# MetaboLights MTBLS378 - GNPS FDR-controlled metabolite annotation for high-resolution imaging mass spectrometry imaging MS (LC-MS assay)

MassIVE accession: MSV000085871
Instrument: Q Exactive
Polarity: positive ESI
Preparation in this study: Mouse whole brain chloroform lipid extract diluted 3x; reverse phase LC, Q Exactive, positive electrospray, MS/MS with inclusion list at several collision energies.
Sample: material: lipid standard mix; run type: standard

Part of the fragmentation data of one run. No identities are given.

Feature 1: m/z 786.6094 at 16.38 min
104.1075 = 0.04 / 145.9034 = 0.05 / 148.1326 = 0.05 / 184.0737 = 0.45 /
250.2024 = 0.08 / 264.0395 = 0.08 / 294.3069 = 0.05 / 362.3051 = 0.05 /
473.3865 = 0.05 / 723.6239 = 0.07 / 723.7328 = 0.07 / 786.5985 = 1.00

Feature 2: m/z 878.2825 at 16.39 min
104.1081 = 0.01 / 184.0735 = 0.15 / 282.1102 = 0.01 / 355.0728 = 0.03 /
371.1031 = 0.04 / 445.1214 = 0.03 / 479.2457 = 0.01 / 484.4841 = 0.01 /
519.1430 = 0.01 / 688.4276 = 0.01 / 723.6770 = 0.01 / 810.5266 = 0.01 /
815.2108 = 0.01 / 833.6252 = 0.02 / 860.5311 = 0.03 / 869.5889 = 0.01 /
872.9007 = 0.01 / 878.2825 = 1.00

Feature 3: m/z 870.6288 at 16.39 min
71.0166 = 0.04 / 71.0209 = 0.09 / 104.1077 = 0.01 / 184.0737 = 0.19 /
323.1118 = 0.10 / 379.1740 = 0.08 / 397.1861 = 0.08 / 435.2390 = 0.02 /
439.1960 = 0.08 / 453.2497 = 0.01 / 491.2979 = 0.02 / 495.2568 = 0.06 /
509.3117 = 0.76 / 551.3239 = 0.06 / 565.3756 = 0.08 / 569.3328 = 0.11 /
607.3873 = 0.02 / 621.4359 = 0.50 / 677.5045 = 0.01 / 681.4578 = 0.89 /
723.4634 = 0.01 / 723.6264 = 0.01 / 733.5574 = 0.01 / 737.5135 = 0.07 /
793.5834 = 1.00 / 853.6032 = 0.06 / 861.5638 = 0.02 / 870.6351 = 0.79

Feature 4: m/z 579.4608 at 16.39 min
207.0652 = 0.03 / 225.0759 = 0.74 / 243.0865 = 0.54 / 319.1914 = 0.01 /
337.2008 = 0.08 / 355.2116 = 1.00 / 467.3372 = 0.58 / 579.4615 = 0.07

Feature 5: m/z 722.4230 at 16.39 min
70.0665 = 0.02 / 87.0923 = 0.39 / 119.9389 = 0.02 / 139.8349 = 0.02 /
156.9359 = 0.02 / 184.0733 = 0.16 / 294.1492 = 0.02 / 306.9752 = 0.02 /
425.7376 = 0.02 / 566.3132 = 0.02 / 607.5706 = 0.02 / 622.3334 = 0.03 /
704.4216 = 0.03 / 722.4246 = 1.00

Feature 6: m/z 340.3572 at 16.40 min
71.0563 = 0.13 / 71.0606 = 0.23 / 77.1004 = 0.03 / 166.8554 = 0.03 /
340.3579 = 1.00

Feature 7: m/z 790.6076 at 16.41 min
70.9833 = 0.10 / 70.9876 = 0.17 / 184.0735 = 0.35 / 189.2115 = 0.02 /
351.1733 = 0.02 / 521.7903 = 0.02 / 534.4924 = 0.02 / 790.6072 = 1.00

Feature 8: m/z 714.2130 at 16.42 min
74.0972 = 1.00 / 75.1005 = 0.12 / 76.0766 = 0.36 / 92.9060 = 0.06 /
155.1842 = 0.06 / 184.0731 = 0.28 / 213.2528 = 0.07 / 349.1229 = 0.08 /
427.0865 = 0.07 / 600.3289 = 0.07 / 714.2138 = 0.92

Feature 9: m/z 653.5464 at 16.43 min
264.1229 = 0.24 / 282.1339 = 0.96 / 394.2591 = 1.00 / 506.3843 = 0.49 /
524.3950 = 0.11 / 617.2326 = 0.02 / 636.5198 = 0.82 / 653.5481 = 0.17

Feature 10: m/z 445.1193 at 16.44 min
82.9365 = 0.07 / 273.1061 = 0.06 / 359.0287 = 0.33 / 429.0890 = 1.00 /
445.1205 = 0.55

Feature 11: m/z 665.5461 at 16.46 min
58.0882 = 0.02 / 126.1591 = 0.02 / 184.0733 = 0.04 / 276.1233 = 0.13 /
294.1338 = 1.00 / 406.2590 = 0.91 / 518.3840 = 0.43 / 536.3947 = 0.13 /
544.2651 = 0.02 / 648.5219 = 0.69 / 665.5499 = 0.17

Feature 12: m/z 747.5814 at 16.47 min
73.0262 = 0.04 / 155.8794 = 0.04 / 183.1601 = 0.04 / 184.0739 = 0.36 /
198.9112 = 0.05 / 228.0801 = 0.11 / 433.0019 = 0.05 / 580.1474 = 0.06 /
712.5670 = 0.47 / 723.6240 = 0.06 / 730.5750 = 1.00

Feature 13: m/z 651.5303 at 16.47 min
69.0310 = 0.01 / 77.9095 = 0.01 / 184.0736 = 0.05 / 207.7699 = 0.01 /
262.1109 = 0.06 / 280.1178 = 0.45 / 392.2432 = 0.70 / 410.2543 = 0.09 /
504.3687 = 0.41 / 522.3788 = 0.24 / 554.4095 = 0.02 / 634.5049 = 1.00 /
651.5331 = 0.21

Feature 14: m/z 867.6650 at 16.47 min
99.0614 = 0.01 / 99.9592 = 0.01 / 184.0735 = 0.34 / 380.1712 = 0.07 /
436.2331 = 0.30 / 492.2997 = 0.15 / 548.3563 = 0.13 / 566.3705 = 0.21 /
604.4208 = 0.03 / 608.3779 = 0.02 / 633.6862 = 0.02 / 674.4352 = 0.03 /
678.4952 = 1.00 / 688.4148 = 0.02 / 714.0072 = 0.02 / 720.5050 = 0.06 /
723.7830 = 0.02 / 734.5534 = 0.07 / 790.6196 = 0.44 / 797.5558 = 0.02 /
822.6273 = 0.07 / 850.6340 = 0.08 / 867.6744 = 0.83

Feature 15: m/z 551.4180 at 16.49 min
52.0189 = 0.03 / 104.9824 = 0.04 / 118.8900 = 0.03 / 251.3105 = 0.04 /
309.1358 = 0.07 / 375.3329 = 0.04 / 397.0735 = 0.05 / 408.3851 = 0.30 /
488.3515 = 1.00 / 505.8761 = 0.04 / 506.3616 = 0.98

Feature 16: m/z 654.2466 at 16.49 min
89.9936 = 0.02 / 245.7384 = 0.02 / 255.0515 = 0.02 / 280.1070 = 0.02 /
282.1343 = 0.08 / 284.3311 = 0.02 / 394.2581 = 0.08 / 395.2621 = 0.09 /
431.9282 = 0.03 / 462.9923 = 0.02 / 567.9326 = 0.03 / 593.1234 = 0.03 /
594.5105 = 0.05 / 637.3065 = 1.00 / 637.5255 = 0.18 / 654.2440 = 0.37

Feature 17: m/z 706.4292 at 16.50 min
59.0613 = 0.04 / 71.0477 = 0.01 / 71.0510 = 0.08 / 184.0735 = 1.00 /
185.0770 = 0.30 / 186.0779 = 0.26 / 187.0810 = 0.04 / 670.4108 = 0.03 /
672.4248 = 0.09 / 688.4194 = 0.28 / 706.4251 = 0.44

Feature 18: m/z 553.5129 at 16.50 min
250.7333 = 0.03 / 250.7578 = 0.03 / 298.3353 = 0.03 / 367.2480 = 0.04 /
372.1018 = 0.03 / 398.7100 = 0.03 / 508.4546 = 1.00 / 553.5153 = 0.46

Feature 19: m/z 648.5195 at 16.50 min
204.1390 = 0.01 / 276.1232 = 0.30 / 294.1338 = 1.00 / 406.2592 = 0.38 /
518.3849 = 0.08 / 536.3917 = 0.02 / 648.5245 = 0.03

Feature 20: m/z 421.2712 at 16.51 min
155.0106 = 1.00 / 239.1490 = 0.12 / 249.2580 = 0.03 / 250.8792 = 0.02 /
267.2683 = 0.19 / 270.7420 = 0.02 / 421.2716 = 0.91

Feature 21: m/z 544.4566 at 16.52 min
71.0140 = 1.00 / 137.8450 = 0.07 / 201.9090 = 0.08 / 265.0986 = 0.07 /
461.8156 = 0.08 / 488.3691 = 0.09

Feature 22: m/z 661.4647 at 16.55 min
85.0767 = 0.16 / 131.0816 = 0.13 / 549.1667 = 0.01 / 603.5444 = 0.01 /
661.4650 = 1.00

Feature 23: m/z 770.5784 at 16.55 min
131.0819 = 0.01 / 184.0738 = 0.11 / 304.8075 = 0.01 / 307.0827 = 0.02 /
325.0919 = 0.15 / 381.1546 = 0.28 / 399.1660 = 0.11 / 437.1593 = 0.02 /
437.2155 = 0.18 / 455.2245 = 0.06 / 493.2773 = 0.05 / 511.2904 = 0.49 /
549.3427 = 0.02 / 567.3522 = 0.18 / 581.4018 = 0.01 / 623.4162 = 1.00 /
679.4791 = 0.22 / 735.5444 = 0.09 / 753.5526 = 0.21 / 770.5837 = 0.12

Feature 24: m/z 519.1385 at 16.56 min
73.0454 = 0.01 / 91.0581 = 0.02 / 149.0450 = 0.12 / 167.0555 = 0.22 /
221.0845 = 0.05 / 239.0951 = 0.15 / 276.1230 = 0.08 / 277.1263 = 0.07 /
281.0511 = 0.14 / 294.1328 = 0.08 / 295.1368 = 0.08 / 299.0618 = 1.00 /
341.0206 = 0.03 / 344.9765 = 0.01 / 359.0283 = 0.23 / 415.0369 = 0.95 /
433.0469 = 0.04 / 503.1077 = 0.91 / 519.1405 = 0.06

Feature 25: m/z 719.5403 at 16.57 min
54.9356 = 0.02 / 160.8386 = 0.02 / 184.0735 = 1.00 / 217.2473 = 0.02 /
250.1146 = 0.03 / 534.2567 = 0.02 / 604.5383 = 0.86 / 680.0014 = 0.03 /
702.5171 = 0.03

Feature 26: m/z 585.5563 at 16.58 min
70.9614 = 0.95 / 104.1075 = 1.00 / 121.0336 = 0.06 / 130.9970 = 0.05 /
143.0400 = 0.06 / 184.0745 = 0.10 / 184.8510 = 0.06 / 209.2611 = 0.07 /
347.2327 = 0.06 / 460.2073 = 0.07 / 464.4461 = 0.57 / 482.4561 = 0.25

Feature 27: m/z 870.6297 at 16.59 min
71.0568 = 0.06 / 71.0612 = 0.02 / 184.0735 = 0.18 / 323.1117 = 0.06 /
379.1751 = 0.11 / 397.1862 = 0.16 / 439.1942 = 0.05 / 509.3115 = 1.00 /
551.3222 = 0.04 / 565.3713 = 0.05 / 569.3328 = 0.06 / 621.4368 = 0.56 /
677.4946 = 0.01 / 681.4582 = 0.72 / 733.5641 = 0.06 / 737.5153 = 0.05 /
793.5831 = 0.93 / 796.5419 = 0.01 / 852.6440 = 0.02 / 853.6021 = 0.05 /
861.5675 = 0.02 / 862.0688 = 0.01 / 870.6367 = 0.87

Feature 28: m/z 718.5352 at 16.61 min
71.0097 = 0.02 / 71.0126 = 0.15 / 184.0734 = 0.20 / 185.0768 = 0.02 /
419.2571 = 0.02 / 603.5345 = 1.00 / 616.7073 = 0.01 / 620.5327 = 0.05 /
701.5063 = 0.05

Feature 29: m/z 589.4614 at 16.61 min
57.8925 = 0.03 / 59.0613 = 1.00 / 91.0801 = 0.04 / 135.9169 = 0.04 /
170.1855 = 0.04 / 174.0129 = 0.04 / 259.7112 = 0.04 / 521.5568 = 0.05 /
589.4633 = 0.25

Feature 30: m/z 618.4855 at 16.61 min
87.0922 = 0.04 / 502.5011 = 0.05 / 520.5095 = 0.36 / 531.4088 = 0.05 /
572.3041 = 0.02 / 600.4755 = 1.00 / 618.4918 = 0.14
